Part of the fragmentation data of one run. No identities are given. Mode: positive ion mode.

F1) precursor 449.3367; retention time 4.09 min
strong (>30%): 59.062 116.962 195.037 255.000 346.941 372.983 449.343
medium (5-30%): 59.071 255.144 431.002

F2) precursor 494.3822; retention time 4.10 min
strong (>30%): 405.359 494.385
medium (5-30%): 388.333 419.350 447.353 448.382 476.369
weak (<5%): 175.075 178.079 195.049

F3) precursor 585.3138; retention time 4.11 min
strong (>30%): 195.035
medium (5-30%): 116.970 373.068 524.983 585.309

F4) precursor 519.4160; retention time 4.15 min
strong (>30%): 195.032 398.999 501.358 519.419
medium (5-30%): 59.063 116.965 195.045 447.351 459.348

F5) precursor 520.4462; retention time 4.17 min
strong (>30%): 184.073 194.081 236.131 460.381 502.429
medium (5-30%): 59.065 133.090 177.055 194.093 195.033 196.032 460.366 462.399 502.337

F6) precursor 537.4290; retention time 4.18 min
strong (>30%): 537.429
medium (5-30%): 59.065 195.035 238.997 281.057 417.149
weak (<5%): 59.070 116.969 343.197

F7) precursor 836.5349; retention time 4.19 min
strong (>30%): 836.545
medium (5-30%): 184.072 653.476 777.468
weak (<5%): 651.538 673.273 776.362 776.393 818.216

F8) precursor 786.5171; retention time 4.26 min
strong (>30%): 786.513
medium (5-30%): 59.064 184.073 768.545
weak (<5%): 59.075 726.391 726.423 768.577 768.600

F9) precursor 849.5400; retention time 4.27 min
strong (>30%): 608.257 849.536
medium (5-30%): 219.175 514.209 664.340
weak (<5%): 163.115 195.032 502.220 575.516 608.305 720.389 831.568

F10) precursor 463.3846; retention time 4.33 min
strong (>30%): 445.376 463.385
medium (5-30%): 139.074 195.035 416.357 417.379 427.359 446.386
weak (<5%): 127.074 151.073 167.074 342.024 347.332 446.116

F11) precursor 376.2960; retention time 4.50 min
strong (>30%): 376.291
medium (5-30%): 97.106 256.965 315.991 341.267 359.316

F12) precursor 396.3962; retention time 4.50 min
strong (>30%): 59.064 149.024
medium (5-30%): 261.143 379.209 396.394
weak (<5%): 71.088

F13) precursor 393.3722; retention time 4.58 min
strong (>30%): 109.102 149.024 310.155 393.371
medium (5-30%): 149.044 150.024 151.026 167.036 195.033 199.141 250.119 352.208 376.255 376.285

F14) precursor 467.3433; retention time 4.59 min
strong (>30%): 301.219 467.342
medium (5-30%): 57.072 116.968 119.087 449.325

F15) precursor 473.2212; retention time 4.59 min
strong (>30%): 417.159 473.222
medium (5-30%): 147.020 165.030 361.096
weak (<5%): 147.117 229.002 305.034

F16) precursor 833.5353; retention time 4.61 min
strong (>30%): 833.543
medium (5-30%): 219.172 486.227 592.258 704.391
weak (<5%): 163.113 417.166 498.233 639.155 648.311 648.347 760.439 760.462 775.502

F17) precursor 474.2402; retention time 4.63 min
strong (>30%): 418.163
medium (5-30%): 147.021 362.098 362.197 417.158 418.255
weak (<5%): 165.031 361.096 361.194

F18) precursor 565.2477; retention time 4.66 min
strong (>30%): 509.186 565.248
medium (5-30%): 195.034 223.052 271.206 279.114 335.177 371.054 397.059 453.123
weak (<5%): 215.142 241.062 329.005

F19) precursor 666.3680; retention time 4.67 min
strong (>30%): 621.311 666.369
medium (5-30%): 509.187 565.248

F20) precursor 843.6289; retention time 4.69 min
strong (>30%): 184.073 825.583
medium (5-30%): 185.077 703.473 743.505
weak (<5%): 807.572 840.929

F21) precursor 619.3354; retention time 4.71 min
strong (>30%): 431.140 509.174 559.188 619.333
medium (5-30%): 279.114 601.160

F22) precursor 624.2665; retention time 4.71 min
strong (>30%): 511.190 512.194 567.255 568.259
medium (5-30%): 223.051 224.055 280.118 281.122 336.179 337.184 435.160 455.128 456.132 510.187

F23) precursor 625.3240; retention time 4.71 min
strong (>30%): 565.248 625.323
medium (5-30%): 223.053 279.116 453.121 509.186 512.192 513.199 568.255 569.262
weak (<5%): 225.059 335.180 456.134

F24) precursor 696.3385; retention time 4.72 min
strong (>30%): 621.316 696.349
medium (5-30%): 335.180 453.113 509.185 565.239 622.317

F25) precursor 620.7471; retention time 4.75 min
strong (>30%): 509.186 565.247
medium (5-30%): 215.143 223.053 271.206 279.114 335.177 433.155 453.123
weak (<5%): 184.075 397.061 602.451

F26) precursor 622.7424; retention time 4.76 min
strong (>30%): 509.185 510.189 566.251
medium (5-30%): 223.052 224.055 272.208 279.114 280.118 335.177 336.181 434.157 453.123 454.126 565.247

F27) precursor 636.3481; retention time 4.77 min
strong (>30%): 441.987 618.011 619.296
medium (5-30%): 223.052 280.117 337.159 339.898 371.872 378.097 509.185 510.195 574.193 621.302 621.329

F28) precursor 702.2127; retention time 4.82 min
strong (>30%): 355.070 371.101 429.088 445.120 702.216
medium (5-30%): 223.064 266.999 281.052 297.083 341.018 519.145 667.178
weak (<5%): 207.034 315.092

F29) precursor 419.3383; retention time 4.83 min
strong (>30%): 149.023
medium (5-30%): 57.074 71.088 85.103 127.149 275.165 293.175

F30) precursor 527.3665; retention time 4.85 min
strong (>30%): 527.369
medium (5-30%): 467.351 474.435
weak (<5%): 59.065 195.034 213.144 261.074 333.301 390.309 401.095 417.358 452.326

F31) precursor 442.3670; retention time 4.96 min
strong (>30%): 136.080 201.090 203.103 204.100 327.285 407.261 425.261
medium (5-30%): 119.064 150.091 150.102

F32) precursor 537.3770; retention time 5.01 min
strong (>30%): 153.055 393.335 435.349 477.351 537.379
medium (5-30%): 125.059 195.037 231.087 307.297 333.323 389.344 417.338 428.390 449.365

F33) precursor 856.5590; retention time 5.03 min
strong (>30%): 856.559
medium (5-30%): 184.073 838.542 838.614
weak (<5%): 59.063 86.102 195.038 219.170 617.218 630.453 794.505 796.503 800.509 838.385

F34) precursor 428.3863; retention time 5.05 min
strong (>30%): 428.389
medium (5-30%): 164.105 165.094 175.108 177.088 189.093 202.123 232.138 410.348 410.371 411.211
weak (<5%): 149.138 190.103 203.128

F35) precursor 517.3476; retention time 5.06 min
strong (>30%): 517.355
medium (5-30%): 467.346 515.701
weak (<5%): 332.943

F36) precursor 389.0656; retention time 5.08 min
strong (>30%): 116.968 195.036
medium (5-30%): 371.054 389.065
weak (<5%): 134.978

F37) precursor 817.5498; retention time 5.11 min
strong (>30%): 688.397 817.552
medium (5-30%): 163.112 219.173 576.272 632.332 744.463 800.517
weak (<5%): 184.072 195.035 470.248 514.459 526.292 744.500

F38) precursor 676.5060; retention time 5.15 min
strong (>30%): 616.177
medium (5-30%): 184.072

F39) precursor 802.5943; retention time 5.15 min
strong (>30%): 784.587 802.593
medium (5-30%): 184.073 608.468

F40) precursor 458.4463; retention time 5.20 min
strong (>30%): 174.148 325.311
medium (5-30%): 98.097 156.137 440.412 441.393
weak (<5%): 116.107 417.162 423.373

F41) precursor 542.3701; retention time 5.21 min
strong (>30%): 225.008 235.024 253.036 507.337 542.372
medium (5-30%): 206.993 222.984 321.979 348.149 495.307
weak (<5%): 525.364

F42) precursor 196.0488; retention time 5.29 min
strong (>30%): 116.968 117.971
medium (5-30%): 88.938 113.950 114.952 115.956 135.982 154.977
weak (<5%): 134.979

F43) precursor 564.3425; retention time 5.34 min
strong (>30%): 219.173 564.341
medium (5-30%): 195.032 203.142 260.163 346.173 370.044 547.341
weak (<5%): 260.179 281.167 372.059 467.261 547.321

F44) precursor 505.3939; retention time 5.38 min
strong (>30%): 59.063 167.068 209.077 427.382 445.362 445.384
medium (5-30%): 151.076 165.089 167.078 195.036 487.374

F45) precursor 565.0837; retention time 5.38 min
strong (>30%): 195.035 371.054
medium (5-30%): 329.008 565.080
weak (<5%): 310.997 353.043

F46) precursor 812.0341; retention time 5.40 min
strong (>30%): 618.004
medium (5-30%): 441.989 617.177 618.176 812.039
weak (<5%): 616.067

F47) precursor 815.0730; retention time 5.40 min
strong (>30%): 427.011 603.031 621.040 797.059 815.073
medium (5-30%): 324.906 800.524
weak (<5%): 445.033

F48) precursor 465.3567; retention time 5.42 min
strong (>30%): 430.376 432.360
medium (5-30%): 165.091 166.063 166.094 167.071 402.346 465.358
weak (<5%): 195.037

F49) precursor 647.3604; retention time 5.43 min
strong (>30%): 453.336 647.369
medium (5-30%): 187.038 201.047 217.016 259.066 453.094 453.395 629.002

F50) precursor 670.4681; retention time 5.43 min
strong (>30%): 119.086 515.379 653.447 670.476
medium (5-30%): 413.331 445.369 519.366 533.394
weak (<5%): 222.964

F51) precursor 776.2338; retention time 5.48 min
strong (>30%): 355.070 371.102 776.233
medium (5-30%): 223.063 266.999 281.051 297.082 341.018 429.090 445.121 503.107 519.141 741.196
weak (<5%): 415.039

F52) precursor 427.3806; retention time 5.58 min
strong (>30%): 185.117 315.250
medium (5-30%): 57.072 121.102 139.113 203.132 217.017 232.984 297.245 315.270
weak (<5%): 324.904

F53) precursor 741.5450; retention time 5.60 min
strong (>30%): 741.552
medium (5-30%): 558.494 682.479
weak (<5%): 600.502

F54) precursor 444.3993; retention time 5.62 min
strong (>30%): 166.085 185.117 427.377
medium (5-30%): 69.075 139.111 149.096 151.075 165.091 203.106 203.127 297.247 315.250 399.349 427.408

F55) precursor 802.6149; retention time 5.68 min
strong (>30%): 219.175 220.178
medium (5-30%): 785.530
weak (<5%): 729.469

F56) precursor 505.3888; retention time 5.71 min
strong (>30%): 505.391
medium (5-30%): 151.075 165.092 167.070 179.069 209.083 415.353 427.360 445.371 457.368 487.377
weak (<5%): 203.109 403.354 487.418

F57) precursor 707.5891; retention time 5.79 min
strong (>30%): 707.586
medium (5-30%): 184.074 185.078 186.078
weak (<5%): 186.099 186.119 187.081 188.082

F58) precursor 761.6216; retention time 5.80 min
strong (>30%): 184.074 703.576
medium (5-30%): 761.628

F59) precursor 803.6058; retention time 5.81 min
strong (>30%): 184.073 803.605
weak (<5%): 620.482 684.474 744.463 801.036

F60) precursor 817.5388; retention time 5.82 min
strong (>30%): 184.074 806.577 817.535
medium (5-30%): 125.001 219.174 520.336 744.448 744.460
weak (<5%): 235.177 459.196 502.335

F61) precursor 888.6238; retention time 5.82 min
strong (>30%): 628.539 830.573
medium (5-30%): 184.073 627.532 888.620

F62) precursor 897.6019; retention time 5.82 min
strong (>30%): 703.576
medium (5-30%): 184.073 897.607

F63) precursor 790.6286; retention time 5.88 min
strong (>30%): 607.471 731.466 790.634
medium (5-30%): 184.073 605.550 649.512
weak (<5%): 146.982 185.077 585.485 732.543

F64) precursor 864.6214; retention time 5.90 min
strong (>30%): 806.570
medium (5-30%): 184.073 864.624

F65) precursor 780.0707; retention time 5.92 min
strong (>30%): 184.074 596.469
medium (5-30%): 355.072 574.480 574.517 659.982 720.471 729.541 778.069
weak (<5%): 186.075

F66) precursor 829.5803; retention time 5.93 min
strong (>30%): 646.489 770.483
medium (5-30%): 146.982 184.073 624.509 645.491 769.479

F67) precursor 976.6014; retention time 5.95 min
strong (>30%): 782.573 976.600
medium (5-30%): 184.074 627.533

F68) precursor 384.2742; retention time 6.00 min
strong (>30%): 162.950 384.272
medium (5-30%): 221.083 222.020 262.250 264.264 375.269 375.296
weak (<5%): 147.115 161.137 180.956

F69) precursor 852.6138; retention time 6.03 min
strong (>30%): 852.608
medium (5-30%): 184.073 669.486 793.478 834.604
weak (<5%): 185.083 524.323 669.595 792.523 793.521 794.567 794.594 849.870 849.906

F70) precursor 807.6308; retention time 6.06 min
strong (>30%): 184.074 185.076
medium (5-30%): 125.000 805.016

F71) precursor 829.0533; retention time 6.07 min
strong (>30%): 184.074 645.486 769.479 807.574
medium (5-30%): 125.000 185.076 513.244 623.510 646.491 770.486 829.053
weak (<5%): 146.982

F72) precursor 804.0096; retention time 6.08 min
strong (>30%): 86.097 184.075 637.579 783.580
medium (5-30%): 71.075 732.598 784.586
weak (<5%): 198.089

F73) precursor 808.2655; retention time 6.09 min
strong (>30%): 184.073
medium (5-30%): 185.076
weak (<5%): 124.999 805.009

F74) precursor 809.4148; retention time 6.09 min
strong (>30%): 184.073 185.076
medium (5-30%): 186.078
weak (<5%): 807.017

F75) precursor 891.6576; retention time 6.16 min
strong (>30%): 891.660
medium (5-30%): 820.592 833.588 888.862
weak (<5%): 86.098 184.071 198.087 631.567 832.579

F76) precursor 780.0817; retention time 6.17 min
strong (>30%): 184.074 758.578
medium (5-30%): 125.001 496.342 575.509 759.562 759.592 760.577
weak (<5%): 478.320

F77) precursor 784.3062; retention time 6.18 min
strong (>30%): 184.074
medium (5-30%): 125.000 185.076
weak (<5%): 186.077 782.565

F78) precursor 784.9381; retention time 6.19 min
strong (>30%): 184.074 185.077
medium (5-30%): 186.078 782.091
weak (<5%): 125.000

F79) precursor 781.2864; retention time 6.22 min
strong (>30%): 146.980 184.074 597.490 598.483 721.484 722.477 760.573 761.582
medium (5-30%): 465.226 575.508 722.508 759.552 759.577 762.584

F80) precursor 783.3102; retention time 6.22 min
strong (>30%): 184.074
medium (5-30%): 185.077
weak (<5%): 125.000

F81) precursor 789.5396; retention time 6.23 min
strong (>30%): 789.548
medium (5-30%): 478.325 502.333 526.328 575.511
weak (<5%): 184.072 478.354 599.510 604.549 606.535 661.420 688.270 737.449 772.546

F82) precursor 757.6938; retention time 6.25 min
strong (>30%): 184.073
medium (5-30%): 125.000

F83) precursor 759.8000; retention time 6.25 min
strong (>30%): 184.073 185.075
medium (5-30%): 125.000 184.855 757.168

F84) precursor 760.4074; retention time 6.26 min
strong (>30%): 184.073 185.076
medium (5-30%): 186.078
weak (<5%): 125.000 758.172

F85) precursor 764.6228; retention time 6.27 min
strong (>30%): 623.505
medium (5-30%): 575.506

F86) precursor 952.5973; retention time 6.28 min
strong (>30%): 758.572
medium (5-30%): 184.073 952.602

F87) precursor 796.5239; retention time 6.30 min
strong (>30%): 184.073 796.531
medium (5-30%): 579.532 737.451
weak (<5%): 162.955 655.563

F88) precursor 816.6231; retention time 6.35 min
strong (>30%): 758.570
medium (5-30%): 184.073 808.585

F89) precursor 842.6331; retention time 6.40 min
strong (>30%): 784.587
medium (5-30%): 184.074 659.504 783.493 842.630

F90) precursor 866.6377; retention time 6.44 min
strong (>30%): 808.587
medium (5-30%): 184.073 866.640

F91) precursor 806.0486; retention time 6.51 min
strong (>30%): 184.073 797.604
medium (5-30%): 504.354 580.526 757.549 780.580 785.593 786.592 796.573 796.587 797.570 798.593

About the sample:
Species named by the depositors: Homo sapiens/Rattus norvegicus
Study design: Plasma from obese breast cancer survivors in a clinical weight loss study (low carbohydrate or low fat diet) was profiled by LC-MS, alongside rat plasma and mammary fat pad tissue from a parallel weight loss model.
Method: QTOF positive mode
Title: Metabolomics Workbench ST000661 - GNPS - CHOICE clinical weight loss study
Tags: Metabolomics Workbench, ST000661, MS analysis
